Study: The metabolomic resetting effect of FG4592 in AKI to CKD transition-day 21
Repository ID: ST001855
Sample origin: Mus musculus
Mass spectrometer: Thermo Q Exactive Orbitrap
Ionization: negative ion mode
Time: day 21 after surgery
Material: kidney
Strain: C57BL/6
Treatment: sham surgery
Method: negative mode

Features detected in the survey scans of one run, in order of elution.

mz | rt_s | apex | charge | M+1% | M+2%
324.022 | 661 | 4.7e4 | - | - | -
515.086 | 661 | 4.1e4 | - | - | -
161.081 | 661 | 3.8e4 | - | - | -
124.050 | 661 | 2.6e4 | - | - | -
333.800 | 661 | 2.6e4 | - | - | -
135.970 | 661 | 3.9e5 | - | - | -
613.253 | 661 | 1.4e5 | 2 | 52 | -
213.880 | 661 | 7.5e4 | - | - | -
597.240 | 661 | 7.5e4 | 2 | 75 | -
173.828 | 661 | 5.3e4 | - | - | -
157.930 | 661 | 3.1e4 | - | - | -
197.045 | 661 | 3.0e4 | - | - | -
341.074 | 661 | 3.0e4 | - | - | -
192.102 | 661 | 2.9e4 | - | - | -
395.211 | 661 | 2.6e4 | - | - | -
136.998 | 662 | 3.9e5 | - | - | -
152.885 | 662 | 6.9e4 | - | - | -
278.140 | 662 | 3.8e4 | - | - | -
175.061 | 662 | 2.8e4 | - | - | -
404.105 | 662 | 2.5e4 | - | - | -
115.919 | 663 | 4.3e5 | - | - | -
142.050 | 663 | 4.1e5 | - | - | -
137.023 | 663 | 3.5e5 | - | - | -
223.101 | 663 | 3.1e5 | 1 | 12 | -
169.061 | 663 | 3.0e4 | - | - | -
145.061 | 663 | 2.5e4 | - | - | -
167.931 | 663 | 2.5e4 | - | - | -
592.248 | 663 | 6.9e4 | 2 | 71 | -
209.118 | 663 | 6.0e4 | - | - | -
254.177 | 663 | 4.9e4 | - | - | -
163.014 | 663 | 3.4e4 | - | - | -
180.972 | 663 | 3.2e4 | - | - | -
202.072 | 663 | 2.9e4 | - | - | -
176.035 | 664 | 3.1e4 | - | - | -
299.099 | 665 | 4.4e4 | - | - | -
119.034 | 665 | 1.3e5 | - | - | -
416.212 | 665 | 3.4e4 | - | - | -
121.028 | 666 | 3.5e5 | - | - | -
207.102 | 666 | 7.4e4 | - | - | -
119.946 | 666 | 6.4e4 | - | - | -
125.899 | 666 | 4.3e4 | - | - | -
159.055 | 666 | 2.7e4 | - | - | -
271.192 | 666 | 2.6e4 | - | - | -
135.894 | 667 | 6.2e5 | - | - | -
100.039 | 667 | 3.3e4 | - | - | -
96.959 | 667 | 2.8e4 | - | - | -
420.244 | 667 | 2.7e5 | 1 | 25 | -
350.201 | 667 | 1.9e5 | 1 | 20 | -
302.089 | 667 | 3.7e4 | - | - | -
321.208 | 667 | 3.5e4 | - | - | -
125.042 | 667 | 3.0e4 | - | - | -
157.013 | 667 | 2.9e4 | - | - | -
134.888 | 668 | 4.4e4 | - | - | -
275.060 | 668 | 3.5e4 | - | - | -
325.203 | 668 | 2.8e4 | - | - | -
142.923 | 668 | 2.2e5 | - | - | -
418.228 | 668 | 4.8e4 | - | - | -
125.899 | 668 | 4.1e4 | - | - | -
183.076 | 668 | 3.3e4 | - | - | -
130.038 | 668 | 2.9e4 | - | - | -
161.081 | 668 | 2.6e4 | - | - | -
136.998 | 669 | 4.0e5 | - | - | -
118.898 | 669 | 1.4e5 | - | - | -
115.002 | 669 | 6.1e4 | - | - | -
120.895 | 669 | 4.7e4 | - | - | -
113.925 | 669 | 3.3e4 | - | - | -
138.027 | 669 | 2.9e4 | - | - | -
179.045 | 669 | 2.8e4 | - | - | -
255.823 | 669 | 2.8e4 | - | - | -
274.881 | 669 | 2.7e4 | - | - | -
116.034 | 670 | 2.9e5 | - | - | -
127.002 | 670 | 3.1e4 | - | - | -
137.966 | 670 | 2.7e4 | - | - | -
442.228 | 671 | 2.1e5 | 1 | 28 | -
143.921 | 671 | 6.1e4 | - | - | -
149.990 | 671 | 4.9e4 | - | - | -
138.030 | 671 | 4.4e4 | - | - | -
154.014 | 671 | 3.1e4 | - | - | -
135.011 | 671 | 3.0e4 | - | - | -
294.954 | 671 | 2.6e4 | - | - | -
271.062 | 672 | 7.8e4 | - | - | -
134.899 | 672 | 3.9e4 | - | - | -
387.115 | 672 | 3.4e4 | - | - | -
168.029 | 672 | 3.1e4 | - | - | -
115.919 | 672 | 4.2e5 | - | - | -
393.102 | 672 | 3.8e4 | - | - | -
433.133 | 672 | 3.7e4 | - | - | -
208.054 | 672 | 2.5e4 | - | - | -
177.055 | 672 | 2.5e4 | - | - | -
129.975 | 673 | 6.5e4 | - | - | -
196.984 | 673 | 5.1e4 | - | - | -
369.184 | 673 | 3.5e4 | - | - | -
481.314 | 673 | 3.3e4 | - | - | -
163.003 | 673 | 2.8e4 | - | - | -
135.970 | 674 | 4.2e5 | - | - | -
236.105 | 674 | 8.4e4 | - | - | -
334.996 | 674 | 4.5e4 | - | - | -
218.950 | 674 | 2.7e4 | - | - | -
278.140 | 674 | 1.0e5 | - | - | -
257.077 | 674 | 1.0e5 | - | - | -
201.906 | 674 | 5.4e4 | - | - | -
379.217 | 674 | 4.3e4 | - | - | -
153.066 | 674 | 3.0e4 | - | - | -
138.001 | 674 | 2.7e4 | - | - | -
141.055 | 674 | 2.7e4 | - | - | -
125.034 | 675 | 2.9e5 | - | - | -
162.055 | 675 | 1.9e5 | - | - | -
346.170 | 675 | 1.9e5 | - | - | -
430.978 | 675 | 4.4e4 | - | - | -
452.280 | 675 | 3.4e4 | - | - | -
248.961 | 675 | 3.1e4 | - | - | -
152.045 | 675 | 3.1e4 | - | - | -
309.993 | 676 | 1.7e5 | - | - | -
310.990 | 676 | 7.1e4 | - | - | -
221.154 | 676 | 6.1e4 | - | - | -
335.187 | 676 | 5.8e4 | - | - | -
356.172 | 676 | 5.4e4 | - | - | -
327.967 | 676 | 4.7e4 | - | - | -
329.153 | 676 | 4.7e4 | - | - | -
450.291 | 676 | 4.1e4 | - | - | -
568.363 | 676 | 3.8e4 | - | - | -
309.208 | 676 | 3.2e4 | - | - | -
621.251 | 676 | 3.1e4 | - | - | -
545.064 | 676 | 2.7e4 | - | - | -
167.931 | 676 | 2.6e4 | - | - | -
161.913 | 676 | 9.5e4 | - | - | -
102.955 | 676 | 5.4e4 | - | - | -
210.070 | 676 | 3.3e4 | - | - | -
352.038 | 676 | 2.7e4 | - | - | -
257.820 | 676 | 2.6e4 | - | - | -
121.998 | 677 | 2.4e5 | - | - | -
306.999 | 677 | 4.7e4 | - | - | -
396.203 | 677 | 4.0e4 | - | - | -
448.275 | 677 | 3.7e4 | - | - | -
162.030 | 677 | 3.4e4 | - | - | -
387.979 | 677 | 2.8e4 | - | - | -
132.056 | 677 | 2.6e4 | - | - | -
115.919 | 677 | 4.5e5 | - | - | -
210.066 | 677 | 4.5e4 | - | - | -
291.990 | 677 | 3.5e4 | - | - | -
226.966 | 677 | 3.2e4 | - | - | -
256.072 | 678 | 4.0e5 | - | - | -
386.971 | 678 | 5.7e4 | - | - | -
125.899 | 678 | 5.6e4 | - | - | -
269.132 | 678 | 4.6e4 | - | - | -
766.541 | 678 | 3.5e4 | - | - | -
83.024 | 678 | 3.3e4 | - | - | -
353.000 | 678 | 2.5e4 | - | - | -
148.043 | 679 | 3.9e5 | - | - | -
422.259 | 679 | 3.8e5 | 1 | 23 | -
322.180 | 679 | 1.1e5 | - | - | -
349.199 | 679 | 1.0e5 | - | - | -
110.023 | 679 | 8.6e4 | - | - | -
332.209 | 679 | 8.3e4 | - | - | -
93.008 | 679 | 7.4e4 | - | - | -
256.192 | 679 | 6.3e4 | - | - | -
115.919 | 679 | 4.8e5 | - | - | -
178.025 | 679 | 4.2e4 | - | - | -
350.202 | 679 | 4.1e4 | - | - | -
365.201 | 679 | 3.5e4 | - | - | -
183.102 | 679 | 2.6e4 | - | - | -
434.259 | 680 | 2.4e5 | 1 | 23 | -
148.905 | 680 | 2.9e4 | - | - | -
229.144 | 680 | 2.8e4 | - | - | -
136.998 | 681 | 4.3e5 | - | - | -
146.965 | 681 | 3.4e5 | - | - | -
181.050 | 681 | 2.5e5 | - | - | -
146.907 | 681 | 6.7e4 | - | - | -
85.998 | 681 | 6.6e4 | - | - | -
278.982 | 681 | 3.2e4 | - | - | -
444.243 | 681 | 2.9e4 | - | - | -
144.915 | 681 | 2.7e4 | - | - | -
424.239 | 681 | 4.8e4 | - | - | -
290.140 | 681 | 4.0e4 | - | - | -
275.097 | 681 | 3.8e4 | - | - | -
188.092 | 681 | 2.9e4 | - | - | -
202.072 | 681 | 2.5e4 | - | - | -
150.990 | 682 | 6.3e4 | - | - | -
125.899 | 682 | 6.1e4 | - | - | -
435.204 | 682 | 2.7e4 | - | - | -
127.002 | 682 | 2.6e4 | - | - | -
286.988 | 682 | 2.6e4 | - | - | -
150.888 | 683 | 1.8e5 | - | - | -
333.023 | 683 | 9.6e4 | - | - | -
134.888 | 683 | 4.7e4 | - | - | -
163.050 | 683 | 4.1e4 | - | - | -
189.041 | 683 | 3.6e4 | - | - | -
194.082 | 683 | 3.2e4 | - | - | -
308.079 | 683 | 3.2e4 | - | - | -
189.030 | 683 | 2.9e4 | - | - | -
154.014 | 683 | 2.8e4 | - | - | -
136.027 | 683 | 2.7e4 | - | - | -
169.015 | 683 | 2.7e4 | - | - | -
321.100 | 683 | 9.1e4 | - | - | -
311.071 | 683 | 5.0e4 | - | - | -
248.080 | 683 | 3.4e4 | - | - | -
136.014 | 683 | 3.2e4 | - | - | -
208.098 | 683 | 3.0e4 | - | - | -
148.043 | 684 | 3.8e5 | - | - | -
338.090 | 684 | 1.9e5 | - | - | -
